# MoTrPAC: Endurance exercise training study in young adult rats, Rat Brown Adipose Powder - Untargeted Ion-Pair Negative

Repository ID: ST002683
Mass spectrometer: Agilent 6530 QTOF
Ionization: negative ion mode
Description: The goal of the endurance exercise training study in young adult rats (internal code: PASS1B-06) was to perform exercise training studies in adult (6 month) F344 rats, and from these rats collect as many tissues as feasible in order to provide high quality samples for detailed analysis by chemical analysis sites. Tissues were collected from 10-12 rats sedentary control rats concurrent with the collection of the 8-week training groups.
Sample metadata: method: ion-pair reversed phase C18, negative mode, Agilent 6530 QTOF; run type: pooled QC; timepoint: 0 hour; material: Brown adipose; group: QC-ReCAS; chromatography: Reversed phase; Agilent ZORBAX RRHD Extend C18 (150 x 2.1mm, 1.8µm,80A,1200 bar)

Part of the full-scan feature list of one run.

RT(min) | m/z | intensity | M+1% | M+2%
14.47 | 503.362 | 8.0e3 | 35 | -
14.47 | 787.220 | 7.7e3 | 45 | 23
14.52 | 205.153 | 1.9e4 | 19 | -
14.59 | 309.164 | 1.4e4 | 28 | -
14.62 | 505.329 | 8.3e3 | 25 | -
14.62 | 990.962 | 8.1e3 | 40 | -
14.64 | 575.357 | 9.5e4 | 33 | 10
14.64 | 566.083 | 2.9e4 | 21 | 9
14.64 | 651.059 | 2.4e4 | 24 | 10
14.64 | 900.233 | 1.2e4 | 43 | 23
14.64 | 905.984 | 9.7e3 | 35 | 24
14.64 | 646.311 | 9.4e3 | - | -
14.65 | 311.159 | 8.1e5 | 19 | 5
14.65 | 301.156 | 4.6e4 | 25 | -
14.65 | 361.175 | 4.6e4 | 26 | -
14.65 | 736.034 | 1.6e4 | 25 | -
14.65 | 730.282 | 1.6e4 | 41 | 20
14.65 | 821.009 | 1.3e4 | - | -
14.65 | 393.159 | 8.5e3 | 28 | -
14.65 | 557.410 | 7.8e3 | - | -
14.67 | 421.215 | 1.2e5 | 22 | -
14.67 | 396.135 | 7.6e4 | 21 | 7
14.67 | 481.110 | 4.0e4 | - | -
14.67 | 623.326 | 2.2e4 | 41 | 16
14.67 | 815.258 | 1.4e4 | - | -
14.67 | 353.190 | 1.2e4 | - | -
14.67 | 506.191 | 1.0e4 | - | -
14.70 | 645.308 | 2.3e4 | - | -
14.70 | 199.165 | 2.1e4 | - | -
14.79 | 741.809 | 7.9e3 | - | -
14.80 | 653.300 | 1.1e4 | 39 | 13
14.82 | 835.050 | 1.1e4 | - | -
14.85 | 225.185 | 1.7e4 | 17 | -
14.87 | 325.185 | 6.2e5 | - | -
14.87 | 589.390 | 6.3e4 | 38 | -
14.87 | 293.178 | 4.2e4 | 14 | -
14.87 | 327.191 | 4.2e4 | - | -
14.87 | 495.140 | 2.8e4 | 25 | -
14.87 | 411.165 | 1.1e4 | - | -
14.87 | 651.376 | 9.8e3 | 45 | 25
14.87 | 673.358 | 9.7e3 | - | -
14.87 | 386.237 | 9.0e3 | - | -
14.90 | 581.321 | 5.8e4 | 31 | -
14.90 | 578.347 | 2.6e4 | 43 | -
14.90 | 666.299 | 9.5e3 | - | -
14.90 | 844.517 | 9.1e3 | 52 | -
14.92 | 410.162 | 4.9e4 | - | -
14.92 | 580.117 | 2.2e4 | 24 | 10
14.92 | 665.095 | 1.8e4 | 25 | -
14.92 | 750.073 | 1.3e4 | 23 | 12
14.94 | 524.279 | 1.2e4 | 33 | -
14.95 | 629.321 | 3.3e4 | 33 | -
14.95 | 626.347 | 1.4e4 | 50 | -
14.95 | 130.944 | 8.7e3 | - | -
14.97 | 500.279 | 6.4e4 | 28 | 6
14.97 | 868.519 | 1.7e4 | 59 | 19
14.97 | 585.256 | 1.2e4 | 36 | 7
14.97 | 548.319 | 1.2e4 | 30 | -
14.97 | 953.495 | 8.9e3 | 55 | -
14.99 | 605.322 | 2.6e5 | 31 | 7
14.99 | 602.347 | 1.2e5 | 34 | 8
14.99 | 690.299 | 3.6e4 | 31 | 9
14.99 | 275.202 | 2.6e4 | 19 | -
14.99 | 860.255 | 2.0e4 | 34 | 10
14.99 | 775.277 | 1.8e4 | 31 | 11
14.99 | 1148.654 | 1.2e4 | 61 | 21
14.99 | 945.231 | 1.1e4 | 36 | 14
14.99 | 1030.209 | 8.4e3 | 35 | -
14.99 | 526.295 | 7.9e3 | - | -
15.00 | 718.418 | 3.4e4 | 41 | 15
15.00 | 571.291 | 1.4e4 | - | -
15.00 | 655.422 | 9.0e3 | 56 | -
15.02 | 543.306 | 1.4e4 | - | -
15.02 | 476.279 | 1.4e4 | 32 | -
15.02 | 1124.654 | 1.4e4 | 61 | 17
15.04 | 581.322 | 3.5e5 | 28 | 6
15.04 | 578.347 | 1.8e5 | 29 | 7
15.04 | 666.299 | 4.9e4 | 28 | 7
15.04 | 1100.653 | 2.6e4 | 60 | 22
15.04 | 751.276 | 2.2e4 | 32 | 9
15.04 | 1185.631 | 1.3e4 | 56 | 23
15.04 | 663.324 | 9.3e3 | 33 | 9
15.05 | 836.254 | 2.4e4 | 35 | 11
15.05 | 921.231 | 1.6e4 | 36 | 12
15.05 | 1006.208 | 1.2e4 | 31 | 14
15.05 | 1091.187 | 8.2e3 | 33 | -
15.07 | 339.200 | 1.5e5 | 21 | -
15.07 | 362.237 | 2.8e4 | 23 | 7
15.07 | 251.202 | 2.1e4 | 16 | -
15.07 | 603.405 | 1.4e4 | 46 | -
15.07 | 424.178 | 1.4e4 | 28 | 13
15.07 | 858.532 | 8.6e3 | 53 | 20
15.09 | 698.286 | 1.0e5 | 36 | 9
15.09 | 695.312 | 8.0e4 | 37 | 9
15.09 | 337.205 | 1.5e4 | 20 | -
15.10 | 597.304 | 1.3e4 | 30 | -
15.10 | 509.155 | 7.8e3 | 26 | -
15.12 | 307.195 | 1.2e4 | 15 | -
15.12 | 631.337 | 1.0e4 | 40 | -
15.12 | 341.201 | 8.7e3 | - | -
15.14 | 557.321 | 1.1e5 | 28 | -
15.14 | 554.347 | 4.3e4 | 32 | 8
15.14 | 727.276 | 1.3e4 | - | -
15.14 | 897.231 | 1.1e4 | - | -
15.15 | 642.299 | 2.0e4 | 28 | -
15.15 | 812.255 | 1.5e4 | 29 | 9
15.15 | 486.876 | 9.6e3 | - | -
15.15 | 982.209 | 8.5e3 | 37 | -
15.17 | 388.253 | 2.3e4 | 27 | -
15.17 | 522.285 | 1.4e4 | 35 | -
15.19 | 381.233 | 1.3e4 | 19 | -
15.19 | 509.290 | 8.8e3 | 29 | -
15.20 | 656.831 | 9.3e3 | - | -
15.20 | 741.809 | 8.8e3 | - | -
15.22 | 571.854 | 1.0e4 | - | -
15.22 | 826.787 | 8.4e3 | - | -
15.24 | 301.217 | 1.7e5 | 23 | 3
15.24 | 524.319 | 2.6e4 | 27 | -
15.24 | 607.337 | 1.9e4 | 29 | 8
15.24 | 386.195 | 1.8e4 | 32 | -
15.24 | 527.337 | 1.8e4 | - | -
15.24 | 383.221 | 1.3e4 | 30 | -
15.24 | 255.233 | 1.2e4 | 17 | -
15.24 | 478.294 | 1.2e4 | 31 | -
15.24 | 546.303 | 9.6e3 | 38 | -
15.24 | 549.320 | 7.7e3 | 36 | 15
15.25 | 583.336 | 3.8e4 | 26 | -
15.25 | 544.327 | 2.8e4 | 32 | -
15.25 | 580.362 | 1.3e4 | - | -
15.29 | 277.217 | 5.0e5 | 22 | 2
15.29 | 452.278 | 4.3e4 | 25 | -
15.29 | 362.195 | 3.3e4 | 20 | -
15.29 | 359.220 | 3.0e4 | 19 | -
15.29 | 555.441 | 1.4e4 | 46 | -
15.29 | 577.424 | 1.0e4 | 47 | 12
15.30 | 772.549 | 7.7e4 | 48 | 13
15.30 | 813.256 | 1.1e4 | - | -
15.30 | 947.610 | 9.2e3 | 52 | -
15.32 | 557.322 | 6.4e5 | 29 | 6
15.32 | 554.347 | 4.3e5 | 28 | 6
15.32 | 227.202 | 3.4e5 | 15 | 2
15.32 | 1052.653 | 9.3e4 | 56 | 18
15.32 | 642.298 | 7.0e4 | 27 | 7
15.32 | 722.534 | 4.9e4 | 46 | 11
15.32 | 1137.630 | 3.8e4 | 54 | 17
15.32 | 727.276 | 2.8e4 | 28 | 9
15.32 | 312.178 | 2.4e4 | - | -
15.32 | 639.324 | 2.0e4 | 33 | 9
15.32 | 636.350 | 1.8e4 | 36 | 10
15.32 | 455.410 | 1.6e4 | 36 | -
15.32 | 1049.678 | 1.4e4 | 55 | 18
15.32 | 480.309 | 1.0e4 | - | -
15.32 | 527.408 | 8.0e3 | 44 | -
15.34 | 309.205 | 2.2e4 | 21 | -
15.35 | 146.966 | 5.8e4 | - | -
15.35 | 812.253 | 3.4e4 | - | -
15.35 | 897.231 | 2.1e4 | 31 | 10
15.35 | 982.208 | 1.5e4 | 29 | 12
15.35 | 265.217 | 9.0e3 | 17 | -
15.35 | 351.221 | 8.3e3 | - | -
15.37 | 550.334 | 1.7e4 | 33 | 11
15.37 | 281.248 | 9.7e3 | 14 | -
15.37 | 1067.185 | 9.2e3 | 37 | 16
15.37 | 572.317 | 8.7e3 | 26 | -
15.37 | 413.291 | 8.1e3 | 32 | -
15.37 | 1152.163 | 7.8e3 | 37 | 17
15.40 | 478.294 | 4.3e4 | 28 | -
15.40 | 563.272 | 9.3e3 | 24 | -
15.40 | 1078.668 | 9.1e3 | 55 | 21
15.42 | 583.336 | 1.7e5 | 27 | 7
15.42 | 580.362 | 8.1e4 | 31 | 8
15.43 | 668.314 | 2.8e4 | 31 | 7
15.43 | 774.565 | 2.8e4 | 48 | 12
15.43 | 838.269 | 2.4e4 | 31 | 8
15.43 | 753.291 | 1.5e4 | 37 | 11
15.43 | 748.550 | 1.4e4 | 43 | 11
15.43 | 1093.201 | 9.2e3 | 34 | 11
15.45 | 253.218 | 1.4e6 | 16 | 2
15.45 | 507.442 | 1.0e5 | 35 | 8
15.45 | 338.195 | 6.7e4 | - | -
15.45 | 335.220 | 6.2e4 | 20 | 3
15.45 | 529.424 | 3.7e4 | 33 | 9
15.45 | 923.247 | 1.7e4 | 36 | 11
15.45 | 1008.224 | 1.0e4 | 38 | 12
15.45 | 435.129 | 8.9e3 | 19 | 33
15.47 | 603.439 | 2.1e4 | 53 | 9
15.47 | 315.233 | 1.5e4 | 22 | -
15.47 | 848.581 | 1.1e4 | 45 | 12
15.47 | 420.198 | 9.2e3 | 25 | -
15.48 | 327.233 | 5.1e5 | 26 | 3
15.48 | 412.211 | 4.0e4 | 25 | -
15.48 | 409.236 | 2.0e4 | 29 | -
15.48 | 677.454 | 1.8e4 | 46 | 12
15.48 | 655.473 | 1.2e4 | - | -
15.48 | 656.477 | 8.0e3 | - | -
15.50 | 413.291 | 8.9e3 | - | -
15.52 | 769.275 | 1.6e4 | 31 | 12
15.52 | 854.254 | 1.3e4 | 36 | 12
15.53 | 599.320 | 1.4e5 | 30 | 7
15.53 | 684.298 | 2.7e4 | 35 | 9
